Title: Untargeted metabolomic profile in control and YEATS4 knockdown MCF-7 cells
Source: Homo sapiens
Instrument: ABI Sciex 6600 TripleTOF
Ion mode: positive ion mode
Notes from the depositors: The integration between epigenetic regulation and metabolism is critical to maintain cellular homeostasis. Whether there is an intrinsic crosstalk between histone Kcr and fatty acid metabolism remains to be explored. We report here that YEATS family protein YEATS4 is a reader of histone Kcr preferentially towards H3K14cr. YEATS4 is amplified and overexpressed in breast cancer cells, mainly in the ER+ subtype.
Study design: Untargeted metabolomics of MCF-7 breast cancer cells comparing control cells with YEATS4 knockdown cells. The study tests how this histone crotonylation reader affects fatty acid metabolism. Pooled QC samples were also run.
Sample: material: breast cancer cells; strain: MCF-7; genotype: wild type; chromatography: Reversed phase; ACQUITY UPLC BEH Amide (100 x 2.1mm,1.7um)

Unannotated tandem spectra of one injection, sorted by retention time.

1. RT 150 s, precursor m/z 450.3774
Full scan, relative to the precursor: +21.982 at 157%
436.369 | 9999
450.380 | 6865
184.076 | 1334
85.032 | 1302
125.003 | 1093
86.100 | 844
60.081 | 675
81.076 | 675
95.086 | 506
136.059 | 506

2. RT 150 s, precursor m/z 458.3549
399.277 | 9999
458.358 | 3979
86.099 | 1817
136.064 | 1503
450.386 | 853
86.900 | 426
125.002 | 426
184.081 | 426
398.267 | 426

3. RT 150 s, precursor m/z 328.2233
138.061 | 9999
208.137 | 9999
254.142 | 9999
98.987 | 6664
136.067 | 6664
180.072 | 6664
184.138 | 6664
53.031 | 3332
57.071 | 3332
58.068 | 3332
62.039 | 3332
69.969 | 3332
80.949 | 3332
88.040 | 3332
109.106 | 3332
111.952 | 3332
121.865 | 3332
123.077 | 3332
124.014 | 3332
131.086 | 3332
137.071 | 3332
149.101 | 3332

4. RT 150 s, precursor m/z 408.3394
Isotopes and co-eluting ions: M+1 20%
408.340 | 9999
125.002 | 4199
86.101 | 3527
184.077 | 2822
136.064 | 705
60.084 | 529
71.073 | 352
104.112 | 352
166.063 | 352
50.939 | 176
57.071 | 176
98.990 | 176
159.094 | 176
164.206 | 176
228.144 | 176
271.220 | 176
271.938 | 176
272.980 | 176
273.091 | 176
275.029 | 176
288.164 | 176
299.688 | 176

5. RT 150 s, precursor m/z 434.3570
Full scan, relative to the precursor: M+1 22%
434.360 | 9999
86.099 | 1865
125.002 | 1854
184.079 | 1843
60.081 | 440
71.075 | 93
98.987 | 81
408.342 | 80

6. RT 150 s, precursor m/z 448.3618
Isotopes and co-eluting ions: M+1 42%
434.354 | 9999
448.366 | 6767
85.033 | 2861
60.083 | 2389
184.077 | 1566
125.003 | 978
86.100 | 896
67.055 | 871
81.070 | 572
93.073 | 572
121.106 | 572
69.069 | 457
95.089 | 457
119.087 | 457
136.064 | 457

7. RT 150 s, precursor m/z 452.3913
136.065 | 9999
452.393 | 3706
448.363 | 3420
85.029 | 2210
60.083 | 884
86.095 | 884
147.086 | 884
191.186 | 884
335.234 | 884
69.073 | 442
79.040 | 442
133.103 | 442
135.075 | 442
141.146 | 442
144.082 | 442
163.106 | 442
171.116 | 442
184.077 | 442
209.167 | 442
216.922 | 442
221.186 | 442
228.193 | 442

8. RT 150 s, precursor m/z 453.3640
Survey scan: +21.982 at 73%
435.354 | 9999
136.064 | 3601
322.257 | 2161
85.030 | 1440
209.173 | 1440
226.199 | 1440
228.167 | 1440
336.241 | 1440
340.283 | 1440
68.980 | 720
114.098 | 720
137.072 | 720
145.121 | 720
190.872 | 720
231.249 | 720
280.007 | 720
280.781 | 720
338.781 | 720
339.301 | 720
341.256 | 720
344.086 | 720
392.970 | 720

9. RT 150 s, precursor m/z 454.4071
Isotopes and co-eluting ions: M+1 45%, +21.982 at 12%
454.407 | 9999
85.030 | 4721
436.357 | 1618
60.081 | 1214
435.354 | 1214
269.178 | 809
283.037 | 809
293.295 | 809
395.258 | 809
63.073 | 405
83.089 | 405
94.937 | 405
95.089 | 405
104.025 | 405
121.098 | 405
123.117 | 405
136.064 | 405
144.109 | 405
148.097 | 405
174.010 | 405
177.064 | 405
195.177 | 405

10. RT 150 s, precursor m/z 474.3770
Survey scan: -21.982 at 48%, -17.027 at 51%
136.065 | 9999
454.407 | 6363
67.055 | 3818
85.029 | 3818
166.092 | 2546
60.084 | 1273
81.070 | 1273
86.099 | 1273
105.074 | 1273
119.084 | 1273
121.101 | 1273
149.135 | 1273
183.089 | 1273
216.139 | 1273
283.023 | 1273
298.055 | 1273
339.260 | 1273
343.052 | 1273
348.309 | 1273
353.427 | 1273
356.692 | 1273
373.895 | 1273

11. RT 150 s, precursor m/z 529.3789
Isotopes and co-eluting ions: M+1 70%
508.399 | 9999
122.073 | 8158
408.311 | 3142
470.298 | 661
44.050 | 440
86.099 | 440
136.067 | 440
529.383 | 440

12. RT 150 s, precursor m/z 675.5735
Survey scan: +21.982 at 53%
184.079 | 9999
675.573 | 1575

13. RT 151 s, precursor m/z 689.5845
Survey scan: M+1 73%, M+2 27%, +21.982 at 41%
184.077 | 9999
689.584 | 1182
675.562 | 940

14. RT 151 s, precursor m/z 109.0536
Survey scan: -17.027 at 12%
81.048 | 9999
68.052 | 3999
82.053 | 3999
41.041 | 1999
43.027 | 1999
54.038 | 1999
55.031 | 1999
79.055 | 1999
80.029 | 1999
86.030 | 1999
96.016 | 1999
109.052 | 1999
44.023 | 1714
49.080 | 1714
51.077 | 1714
52.911 | 1714
53.038 | 1714
56.956 | 1714
58.034 | 1714
61.032 | 1714
63.960 | 1714
65.016 | 1714

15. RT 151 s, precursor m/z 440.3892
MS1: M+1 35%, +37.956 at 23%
440.395 | 9999
85.033 | 5766
136.064 | 3103
60.082 | 881
83.085 | 881
95.088 | 881
184.087 | 881
267.073 | 881
289.067 | 881
311.232 | 881
344.950 | 881
381.299 | 881
116.899 | 440
135.129 | 440
139.042 | 440
141.137 | 440
144.100 | 440
146.062 | 440
149.132 | 440
166.079 | 440
168.120 | 440
185.842 | 440

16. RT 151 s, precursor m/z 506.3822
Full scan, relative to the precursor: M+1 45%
506.380 | 9999
104.108 | 1482
240.110 | 578
184.076 | 574
86.099 | 399
125.003 | 319
181.036 | 319
440.386 | 239
60.084 | 160
96.923 | 160
333.148 | 160
389.285 | 160
397.278 | 160
432.222 | 160
448.352 | 160
133.090 | 80
136.061 | 80
144.068 | 80
147.047 | 80
151.057 | 80
156.973 | 80
157.957 | 80

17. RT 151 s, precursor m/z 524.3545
184.081 | 9999
506.383 | 2685
524.351 | 826
289.053 | 619
136.070 | 413
181.840 | 413
186.091 | 413
211.043 | 413
267.758 | 413
283.188 | 413
430.999 | 413
434.036 | 413
434.372 | 413
455.174 | 413
466.148 | 413

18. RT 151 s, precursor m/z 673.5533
184.078 | 9999
673.556 | 954

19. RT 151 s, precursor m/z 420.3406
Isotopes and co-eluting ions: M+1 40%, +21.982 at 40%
420.340 | 9999
184.081 | 3991
125.005 | 2993
57.073 | 998
63.072 | 998
74.032 | 998
79.995 | 998
86.100 | 998
136.077 | 998
144.166 | 998
153.060 | 998
157.005 | 998
179.961 | 998
212.965 | 998
218.197 | 998
220.930 | 998
221.998 | 998
238.729 | 998
267.057 | 998
274.797 | 998
278.835 | 998
290.699 | 998

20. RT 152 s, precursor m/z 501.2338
122.073 | 9999
428.389 | 6244
501.235 | 5844
380.270 | 2622
85.030 | 1792
369.314 | 1056
457.204 | 1056
81.050 | 792
60.081 | 528
198.866 | 528
257.122 | 528
483.217 | 528

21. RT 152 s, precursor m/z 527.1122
395.071 | 9999
136.062 | 7997
122.073 | 6000
137.072 | 6000
501.251 | 6000
263.019 | 3999
283.044 | 3999
315.674 | 3999
380.276 | 3999
392.316 | 3999
44.053 | 1999
65.917 | 1999
80.998 | 1999
112.903 | 1999
130.093 | 1999
156.915 | 1999
171.000 | 1999
223.015 | 1999
234.990 | 1999
252.851 | 1999
282.085 | 1999
310.992 | 1999

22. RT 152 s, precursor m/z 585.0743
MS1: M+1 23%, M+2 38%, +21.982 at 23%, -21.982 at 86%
417.051 | 9999
549.101 | 6269
340.986 | 3103
416.058 | 2627
96.923 | 2088
374.039 | 1290
285.003 | 968
297.990 | 968
527.116 | 968
289.065 | 645
305.006 | 645
351.991 | 645
395.079 | 645
435.058 | 645
438.262 | 645
578.159 | 645

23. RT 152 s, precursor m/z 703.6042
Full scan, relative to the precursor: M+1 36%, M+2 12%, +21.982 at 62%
184.080 | 9999
703.610 | 1454

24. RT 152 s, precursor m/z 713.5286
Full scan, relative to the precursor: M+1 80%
184.080 | 9999
703.598 | 5341
654.450 | 1886
185.082 | 646

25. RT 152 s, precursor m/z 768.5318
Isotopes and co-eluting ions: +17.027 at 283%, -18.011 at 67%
713.527 | 9999
709.448 | 7050
184.080 | 2427
403.944 | 2427
464.702 | 2427
540.340 | 2427
585.495 | 2427
627.569 | 2427
654.450 | 2427
750.579 | 2427
158.112 | 1214
160.840 | 1214
162.963 | 1214
177.118 | 1214
183.202 | 1214
204.159 | 1214
206.109 | 1214
214.915 | 1214
222.774 | 1214
224.093 | 1214
232.234 | 1214
234.977 | 1214

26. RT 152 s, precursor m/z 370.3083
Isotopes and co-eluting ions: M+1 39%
85.032 | 9999
370.309 | 3361
60.085 | 880
83.086 | 660
109.107 | 660
135.126 | 660
311.232 | 660
144.102 | 440
191.190 | 440

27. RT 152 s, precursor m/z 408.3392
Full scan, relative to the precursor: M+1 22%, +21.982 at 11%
408.343 | 9999
125.003 | 3759
86.100 | 3452
184.078 | 2712
60.082 | 599
85.032 | 271
166.070 | 204
370.317 | 204

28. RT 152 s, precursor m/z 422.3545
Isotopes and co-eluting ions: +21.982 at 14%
184.078 | 9999
86.099 | 9745
125.003 | 9536
408.343 | 9305
60.084 | 1856
96.925 | 1393
98.922 | 928
136.072 | 928
161.191 | 928
166.068 | 928
389.232 | 928
40.991 | 464
54.005 | 464
56.049 | 464
57.069 | 464
71.076 | 464
85.035 | 464
114.027 | 464
137.136 | 464
144.168 | 464
149.033 | 464
179.116 | 464

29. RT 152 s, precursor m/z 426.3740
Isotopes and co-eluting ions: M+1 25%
85.030 | 9999
426.378 | 8500
60.082 | 1608
367.302 | 623
144.105 | 457

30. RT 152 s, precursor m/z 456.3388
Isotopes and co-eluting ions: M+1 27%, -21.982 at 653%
397.267 | 9999
426.375 | 6225
456.335 | 1954
85.030 | 1446
86.099 | 974
